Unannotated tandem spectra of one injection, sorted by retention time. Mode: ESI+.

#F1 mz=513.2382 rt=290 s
182.0960 23
183.0801 7
224.1065 100
225.1093 13
226.1142 1

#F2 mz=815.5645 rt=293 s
159.1150 4
161.1336 2
173.1295 3
185.1297 2
193.1212 2
199.1470 2
227.1454 2
235.1487 3
245.1532 9
246.1571 3
253.1570 4
271.1685 19
272.1724 4
285.1831 2
297.1832 2
317.2219 7
319.2411 2
335.2363 33
336.2400 7
337.2520 10
343.2640 2
353.2472 100
354.2499 24
355.2625 72
356.2662 16
357.2694 2
369.2428 2
371.2579 46
372.2620 14
373.2728 51
374.2762 10
389.2685 38
390.2705 11
391.2809 5
407.2790 3
409.1623 4

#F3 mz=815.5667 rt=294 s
120.0859 2
129.1010 4
130.0960 2
141.0168 2
144.0850 3
182.1004 2
199.1512 2
200.1390 3
213.1631 2
231.1742 3
243.1377 7
245.1533 7
271.1652 4
276.1397 2
307.2401 12
308.2455 2
325.2501 3
335.2367 13
336.2456 4
353.2469 100
354.2517 27
355.2542 4
371.2582 40
372.2644 7
373.2632 4
389.2679 50
390.2739 15
391.2712 3
407.2159 2
407.2794 29
408.2870 5
409.2552 3
409.2859 3
410.2707 2
429.2532 3
610.2766 2

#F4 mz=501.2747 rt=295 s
145.1015 1
173.1318 1
178.0837 3
182.0938 3
183.0809 2
187.1506 1
195.1012 1
196.1114 94
197.1156 10
210.0907 33
210.1271 100
211.0928 6
211.1305 16
229.1231 1
258.1532 1
486.2495 5
487.2461 1
499.2616 1
501.2736 62

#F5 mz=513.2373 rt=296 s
176.0729 1
182.0963 9
183.0807 16
184.0835 2
196.1134 2
210.0903 2
210.1278 2
224.1065 100
225.1102 18
226.1135 2
511.2993 1

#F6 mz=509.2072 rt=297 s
161.1302 1
182.0954 26
183.0809 11
184.0845 2
196.1114 2
224.1062 100
225.1101 9
447.2391 2
465.2488 1
483.2648 2

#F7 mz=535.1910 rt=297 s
134.0586 2
150.0555 3
180.0809 3
181.0871 3
182.0946 5
183.0790 2
196.1120 86
197.1149 18
198.1167 2
201.0587 1
201.1229 1
210.0922 2
210.1256 2
211.0944 1
224.1024 2
225.1094 1
244.0473 1
245.0466 1
248.1109 1
262.0529 100
263.0565 18
264.0505 4
307.2462 2
335.2387 3
358.1829 1
447.2462 1
463.2461 3
465.2504 2
481.2408 2
483.2629 1
502.2952 1
511.2594 1
527.2693 1
533.2347 2
533.3497 3
533.4183 1

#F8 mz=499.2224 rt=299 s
182.0967 5
183.0813 2
196.1118 35
197.1146 3
210.0907 51
210.1270 100
211.0956 7
211.1306 19
212.1336 2
497.2431 3

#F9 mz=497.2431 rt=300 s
196.1118 23
197.1149 3
210.1274 100
211.1308 14
464.2094 1
497.2408 1

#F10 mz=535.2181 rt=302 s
95.0831 3
143.1005 2
159.1166 2
161.1305 2
174.0571 2
182.0950 35
183.0966 4
188.1454 2
196.1123 5
203.1411 3
206.1623 2
207.1362 2
210.1291 4
228.0745 3
252.0872 2
258.1086 2
262.0528 100
263.0539 14
264.0520 5
333.1857 3
381.3081 3
389.2720 3
390.1304 4
407.0930 2
407.2897 3
437.3064 3
439.3196 2
444.1591 2
453.3088 3
481.2923 3
498.3434 3
516.2742 2
516.3286 2
533.2554 7
533.3663 4
535.2183 23

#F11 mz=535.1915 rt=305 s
182.0957 100
183.0994 13
262.0530 44
263.0565 8
264.0514 2

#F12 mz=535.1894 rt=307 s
180.0840 1
181.0860 1
182.0963 100
183.1004 15
184.1050 2
196.1100 1
236.1478 1
262.0530 47
262.0937 1
263.0565 5
533.3770 1

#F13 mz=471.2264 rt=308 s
83.0844 3
107.0858 2
119.0855 2
121.0996 2
133.1048 1
145.0997 2
146.0587 10
147.0605 1
157.1040 1
158.0626 2
159.1156 2
161.1317 1
164.0711 8
170.0958 5
171.0990 1
173.1287 1
175.1441 1
182.0961 12
185.1277 1
187.1476 2
189.1611 1
191.1777 1
194.0968 3
195.0986 5
198.0908 100
199.0942 16
199.1492 1
200.0986 1
215.1472 2
217.1597 1
251.1782 1
256.1312 3
274.1435 23
275.1485 4
397.2765 2
455.3167 2

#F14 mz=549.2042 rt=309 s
109.0428 2
140.0704 2
151.1162 2
158.0643 2
161.1337 2
182.0948 2
194.0972 40
195.1032 60
196.1069 13
209.1479 1
210.1301 7
212.1055 5
227.1012 2
237.1591 2
273.0116 1
276.0687 100
277.0760 14
277.1270 2
278.0685 5
326.0558 1
334.1447 1
353.1996 2
357.1675 3
372.2729 2
375.1746 2
390.2681 1
393.1992 2
403.2546 2
440.2691 2
461.1929 2
472.2579 1
505.1907 2
528.3760 2
547.2843 1
547.3517 4
547.4089 2

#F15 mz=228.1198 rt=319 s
103.0558 3
115.0542 2
116.0596 1
118.0633 1
128.0488 3
129.0307 2
130.0678 3
131.0694 1
134.0582 2
141.0670 1
146.0583 3
147.0434 4
153.0689 2
154.0732 2
156.0435 4
158.0631 1
162.0548 3
163.0599 3
164.0685 2
165.0697 34
166.0755 7
167.0744 5
168.0775 2
169.0889 3
170.0974 3
174.0546 8
175.0567 1
180.0797 12
181.0871 5
182.0954 100
183.1004 20
184.1068 1
186.0589 1
198.0671 17
199.0705 2
200.0714 2

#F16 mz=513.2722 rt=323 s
182.0957 27
183.0819 7
184.0844 1
210.1277 24
211.1302 3
212.1079 2
224.1069 100
225.1095 13
226.1232 3
256.1325 4
284.1310 1
496.2722 5
497.2741 2
513.2763 3

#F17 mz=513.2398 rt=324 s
182.0964 30
183.0803 7
183.0960 4
184.0816 1
210.1272 29
211.1313 4
212.1069 1
224.1066 100
225.1104 14
226.1194 2
256.1322 4
496.2726 6
497.2740 2

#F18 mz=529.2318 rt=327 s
135.0348 5
135.1180 5
140.0670 24
146.0585 31
152.0511 5
161.0922 5
164.0708 18
168.0891 5
169.1009 6
186.0889 24
194.9284 6
196.1089 46
198.0918 5
210.1257 15
214.0861 19
228.1058 7
230.1564 9
233.2079 5
239.1364 5
254.0800 12
256.0963 84
257.1267 10
274.1421 100
275.1451 18
285.1253 5
298.2723 8
299.1721 5
308.9611 5
344.0813 6
379.1824 5
396.9655 5
401.1664 7
420.1368 5
467.2712 7
471.2661 5
526.3201 9

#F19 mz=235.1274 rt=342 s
102.0460 1
118.0647 1
128.0506 2
145.0517 1
146.0597 2
147.0446 2
152.0635 1
153.0681 1
154.0793 2
158.0596 1
162.0546 3
163.0610 4
164.0711 2
165.0693 5
166.0742 1
167.0735 2
168.0786 2
169.0874 5
170.0982 1
174.0533 2
176.0704 1
180.0810 5
181.0882 6
182.0958 100
183.0995 16
196.1110 33
197.1151 6

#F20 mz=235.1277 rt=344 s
91.0502 2
117.0546 1
122.0625 1
128.0505 1
130.0651 3
135.0640 1
146.0612 2
147.0426 5
154.0772 2
156.0395 1
158.0565 1
162.0540 2
163.0624 4
164.0699 2
165.0688 5
166.0725 2
167.0708 2
169.0870 3
170.0948 2
174.0548 2
180.0798 5
181.0896 6
182.0961 100
183.0997 20
184.1096 1
194.0917 2
195.1008 1
196.1113 35
197.1161 7
198.1236 1
199.0988 1

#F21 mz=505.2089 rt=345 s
85.0118 4
107.0882 4
109.1015 6
128.0599 3
137.1312 3
145.1019 4
159.1096 5
173.1308 4
176.0683 3
182.0963 4
185.1378 3
187.1455 4
191.1776 4
196.1136 16
201.1614 4
202.2082 3
207.0175 4
210.0903 29
211.0935 9
211.1207 5
219.1144 4
219.1751 4
234.2266 3
247.1669 5
291.1568 4
329.2796 3
381.3048 3
395.3203 4
396.3334 3
409.2207 3
420.0921 3
422.3097 3
467.3145 4
490.4216 8
503.2243 6
505.2090 100

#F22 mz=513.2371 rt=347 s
83.0861 1
146.0599 12
148.0745 7
158.0602 4
164.0693 18
176.0720 2
178.0859 2
182.1004 1
196.1146 2
198.0909 53
199.0935 7
200.0933 1
210.1273 2
224.1035 4
228.1036 3
240.1018 71
241.1038 8
241.1388 1
256.1328 5
257.1324 1
258.1484 1
274.1430 100
275.1455 13
276.1558 3
385.1493 2
511.3397 1

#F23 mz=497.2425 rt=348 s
182.0955 37
183.0802 11
184.0833 2
224.1062 100
225.1099 12
226.1115 1

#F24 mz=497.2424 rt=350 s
107.0889 1
116.0687 1
151.0778 1
181.0746 1
182.0963 41
183.0805 10
196.1141 3
210.1293 1
221.0801 1
224.1061 100
225.1097 16
226.1167 1
403.1454 1
494.2781 1
495.2428 1
495.3131 2

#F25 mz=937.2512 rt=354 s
102.0559 4
104.0536 4
120.0817 7
129.1000 5
159.0833 3
187.0771 7
187.1088 100
188.1096 8
209.0909 19
219.1148 4
230.1544 4
258.1086 4
259.1046 4
298.1378 5
300.1538 13
305.1581 4
316.1488 15
330.1432 5
334.1669 4
343.1622 5
360.1806 3
369.1778 5
376.1471 3
414.2053 6
424.2244 3
440.2132 3
442.2300 3
463.2220 3
485.2339 11
486.2329 3
587.3028 5
632.2982 4
685.3830 3
693.3416 4
722.3947 3
874.4459 4

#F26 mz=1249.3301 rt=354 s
129.1013 4
181.0997 4
186.0852 4
187.0750 5
187.1080 100
188.1112 13
201.1258 3
209.0903 17
228.1288 4
298.1371 13
300.1530 4
316.1480 22
351.1654 4
371.1956 3
372.1524 4
414.2002 5
485.2320 13
495.3097 3
539.2298 4
548.2598 3
587.2881 5
632.2956 4
649.3400 3
691.3596 3
692.3657 4
703.3391 3
934.4968 4
1002.6620 3
1044.2634 3
1073.5205 5
1120.5889 3
1143.9822 3
1175.6407 3
1186.9521 4
1187.2686 3
1249.3186 4

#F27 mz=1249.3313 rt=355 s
104.0531 7
127.0916 6
129.1371 7
132.9900 6
136.0734 12
138.0521 9
159.0934 12
168.0641 10
187.1081 100
188.1139 9
204.0847 8
209.0893 13
210.1247 8
211.1324 8
228.1301 12
229.0833 8
281.1365 6
298.1377 15
316.1503 14
322.0783 7
355.1614 9
372.1540 10
419.1872 10
485.2474 13
567.2497 7
579.2698 6
632.3018 10
691.0787 7
719.9014 7
814.3696 7
832.3660 9
848.3212 7
927.7952 7
1035.2522 7
1243.7245 8
1249.3407 7

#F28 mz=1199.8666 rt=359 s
413.2657 9
414.2664 2
415.2814 100
416.2853 24
417.2861 4
419.1840 3
433.2924 27
434.2967 6
435.2983 1
807.5737 16
808.5767 8
809.5786 2

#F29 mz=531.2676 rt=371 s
179.0370 1
182.0948 1
196.1119 25
197.1156 5
210.1273 100
211.1308 13
439.2756 10
440.2769 4
483.2599 2
484.2649 2
516.2424 1
528.3798 1
529.3661 1
531.2654 2

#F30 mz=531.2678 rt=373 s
95.0615 2
129.0683 2
165.0243 2
179.0358 2
182.0959 3
196.1124 34
197.1141 7
210.1275 100
211.1296 11
218.0576 2
231.0320 3
232.0658 2
237.2298 1
238.9745 2
242.2535 2
259.2143 2
268.1326 2
294.0929 2
294.2436 2
299.2597 1
380.9872 2
383.2351 1
388.0305 1
398.2700 3
424.2482 2
427.1774 2
439.2755 10
440.2730 4
483.2674 4
496.3400 2
524.2971 2
528.2736 2
528.3646 7
529.3078 2
529.3695 7
531.2629 4

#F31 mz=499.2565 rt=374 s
83.0878 2
146.0608 8
157.0812 1
169.0828 2
178.0838 3
182.0932 2
184.1118 5
190.0864 1
196.1159 2
197.0857 4
197.1176 2
198.0873 2
210.1274 3
211.0982 1
211.1456 1
212.1066 100
213.1105 14
214.1140 1
231.0283 1
256.1365 3
288.1596 11
289.1558 3
496.3087 1
497.3168 2
499.2568 3

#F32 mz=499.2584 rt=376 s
146.0589 11
158.0572 1
169.0870 1
178.0870 3
184.1120 3
196.0821 1
197.0835 8
210.1287 3
212.1064 100
213.1100 12
214.1144 2
226.1210 2
256.1336 5
257.1328 2
288.1581 14
289.1619 2
499.2591 2

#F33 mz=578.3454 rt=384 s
86.9925 4
87.0262 7
106.0460 9
112.0858 4
115.0214 13
132.0465 4
133.0316 18
145.0600 20
150.0583 18
160.0445 7
161.0296 6
163.0688 8
179.0386 42
180.0388 9
181.0370 5
196.1140 15
210.1249 7
214.0804 5
239.2368 13
240.0973 5
256.2624 100
257.2650 11
280.2610 6
298.2701 13
299.2834 5
308.2560 41
309.2606 11
329.1970 5
365.2805 5
388.2878 20
398.2600 8
399.2733 5
409.3268 6
479.3010 5
561.3037 6
575.4338 5

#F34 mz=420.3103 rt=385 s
123.0427 18
131.0487 15
135.0440 9
137.0585 17
139.0376 9
143.0460 10
145.0626 8
146.0583 8
147.0439 35
149.0585 52
150.0617 8
151.0781 11
152.0707 16
157.0647 11
161.0592 74
162.0544 8
163.0688 10
164.0693 41
165.0529 22
175.0374 17
175.0747 32
181.0502 10
189.0920 12
193.0494 62
195.0681 7
210.0759 9
226.2543 8
240.2684 11
343.2676 8
357.2787 23
361.2729 7
374.3044 100
375.3078 25
376.3218 24
377.3168 8
420.3126 96

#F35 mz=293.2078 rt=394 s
107.0804 4
109.0744 3
119.0983 3
131.0801 3
138.9763 22
152.0601 3
156.9881 5
169.1029 6
174.9964 26
175.9974 4
181.1061 4
183.0363 7
185.0496 5
203.0558 4
203.1330 4
217.0224 100
218.0277 5
248.1181 5
264.1504 3
267.0941 5

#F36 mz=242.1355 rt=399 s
115.0547 3
118.0629 4
128.0477 2
129.0327 1
131.0489 4
132.0741 1
134.0619 2
146.0594 12
147.0497 1
148.0734 2
150.0803 1
154.0750 4
156.0433 3
158.0579 2
158.9337 1
162.0568 3
165.0683 7
169.0869 2
170.0954 4
175.0697 1
176.0655 2
177.0763 4
180.0808 8
181.0870 13
182.0963 100
182.1383 2
183.1011 15
184.1046 3
186.0956 1
188.0700 5
194.0978 4
195.1027 4
196.1117 65
197.1158 13
199.1016 1
218.0819 1

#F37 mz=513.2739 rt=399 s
83.0883 1
146.0614 2
153.0634 1
164.0451 1
182.0944 3
183.0118 2
183.1050 3
190.0839 2
191.1129 1
196.1147 5
199.0949 1
199.1453 2
210.1298 8
211.0986 25
212.1003 7
214.1138 1
225.1136 4
226.1231 100
227.1266 12
228.1246 3
248.9431 1
256.1404 2
288.1598 9
289.1591 1
301.1849 1
351.1525 1
369.2202 1
386.1602 2
402.2448 1
410.9293 1
433.0771 1
477.8134 1
481.2469 1
496.9369 1
499.2394 1
513.2698 18

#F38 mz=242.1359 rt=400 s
103.0570 2
110.0030 2
117.0653 3
119.0740 4
127.0595 2
128.0577 2
130.0619 6
131.0536 2
133.0971 2
146.0589 9
154.0763 9
154.9699 2
155.0791 2
156.0407 3
158.0611 8
159.0645 3
165.0682 5
166.0634 3
167.0747 3
169.0901 6
170.0912 2
170.9816 3
178.0862 3
180.0812 8
181.0871 15
181.9444 2
182.0963 100
182.1489 2
183.0987 14
188.0691 2
190.0816 3
194.1034 2
196.1117 69
196.1515 2
197.1135 14
199.0963 2

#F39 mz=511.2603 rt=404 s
81.0665 1
83.0866 1
95.0869 2
125.0020 2
136.0508 1
137.0937 1
141.0954 1
146.0585 1
162.0609 1
165.0208 1
177.1252 1
178.0274 1
183.0796 36
184.0737 8
186.0742 2
196.1100 13
198.0920 1
199.1441 1
209.1177 1
210.1247 2
211.1368 1
223.0208 1
224.1073 100
225.1105 13
264.9355 1
286.9471 1
307.1182 1
313.2755 1
325.2153 1
352.8203 1
370.2147 1
390.2753 1
398.9086 1
457.7328 1
483.2495 1
495.2671 1

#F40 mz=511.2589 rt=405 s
104.1136 3
123.0768 3
124.9961 3
142.0489 2
146.0511 3
155.0879 3
161.1381 3
167.0824 2
168.0515 2
171.1177 2
182.0989 2
183.0811 23
183.1224 3
184.0715 17
190.9225 2
190.9584 2
196.1118 5
202.0479 2
205.1556 2
222.0907 2
224.1076 100
225.1089 15
235.1389 2
239.1173 2
245.1532 2
260.0360 2
301.0343 2
305.2338 3
323.1815 3
327.2725 2
335.2809 2
387.7296 2
435.3539 2
480.9773 3
508.2715 6
509.3904 2

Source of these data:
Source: Mus musculus
Acquired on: impact
Extract: methanol-water (1:1)
Material: caecum tissue
Health: healthy
Method: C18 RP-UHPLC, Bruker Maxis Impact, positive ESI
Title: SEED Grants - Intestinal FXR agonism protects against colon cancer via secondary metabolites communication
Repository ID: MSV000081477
